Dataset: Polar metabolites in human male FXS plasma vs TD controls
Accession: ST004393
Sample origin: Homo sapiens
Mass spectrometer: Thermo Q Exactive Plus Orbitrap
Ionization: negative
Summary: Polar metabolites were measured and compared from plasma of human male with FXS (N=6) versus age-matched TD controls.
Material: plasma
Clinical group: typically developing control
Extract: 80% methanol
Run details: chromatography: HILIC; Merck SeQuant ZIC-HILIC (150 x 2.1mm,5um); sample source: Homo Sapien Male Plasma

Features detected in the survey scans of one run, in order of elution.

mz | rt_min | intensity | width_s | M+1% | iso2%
212.093 | 7.21 | 1.8e5 | 7 | - | -
89.013 | 7.21 | 1.7e5 | 10 | - | -
204.088 | 7.21 | 1.6e5 | 11 | - | -
158.035 | 7.21 | 1.6e5 | 7 | - | -
191.093 | 7.21 | 1.6e5 | 11 | - | -
185.046 | 7.21 | 1.6e5 | 10 | - | -
229.084 | 7.21 | 1.6e5 | 4 | - | -
182.046 | 7.21 | 1.4e5 | 9 | - | -
173.092 | 7.21 | 1.3e5 | 14 | - | -
199.062 | 7.21 | 1.2e5 | 9 | - | -
252.100 | 7.21 | 1.1e5 | 6 | - | -
123.030 | 7.21 | 1.1e5 | 17 | - | -
149.035 | 7.21 | 9.1e4 | 14 | - | -
154.061 | 7.21 | 8.7e4 | 11 | - | -
78.973 | 7.21 | 8.1e4 | 40 | - | -
264.100 | 7.21 | 7.8e4 | 4 | - | -
227.068 | 7.21 | 7.5e4 | 5 | - | -
541.025 | 7.21 | 6.6e4 | 11 | 20 | -
80.964 | 7.23 | 5.8e5 | 40 | - | -
167.008 | 7.23 | 1.2e5 | 17 | - | -
100.984 | 7.23 | 7.0e4 | 11 | - | -
547.043 | 7.26 | 1.7e5 | 9 | 17 | -
164.071 | 7.26 | 9.0e4 | 7 | - | -
253.884 | 7.26 | 8.4e4 | 13 | - | -
167.057 | 7.26 | 7.9e4 | 9 | - | -
137.939 | 7.26 | 7.7e4 | 6 | - | -
139.039 | 7.26 | 7.0e4 | 10 | - | -
330.862 | 7.26 | 3.2e5 | 17 | - | -
297.823 | 7.26 | 7.8e4 | 6 | - | -
255.822 | 7.28 | 4.5e5 | 4 | - | -
257.819 | 7.28 | 4.1e5 | 5 | - | -
142.916 | 7.28 | 2.0e5 | 14 | - | -
259.816 | 7.28 | 1.4e5 | 6 | - | -
255.882 | 7.28 | 1.2e5 | 13 | - | -
408.839 | 7.28 | 7.7e4 | 11 | - | -
74.992 | 7.28 | 7.3e4 | 9 | - | -
410.837 | 7.28 | 6.9e4 | 13 | - | -
140.918 | 7.31 | 2.1e5 | 10 | - | -
226.976 | 7.31 | 7.8e4 | 9 | - | -
92.024 | 7.33 | 7.8e5 | 4 | - | -
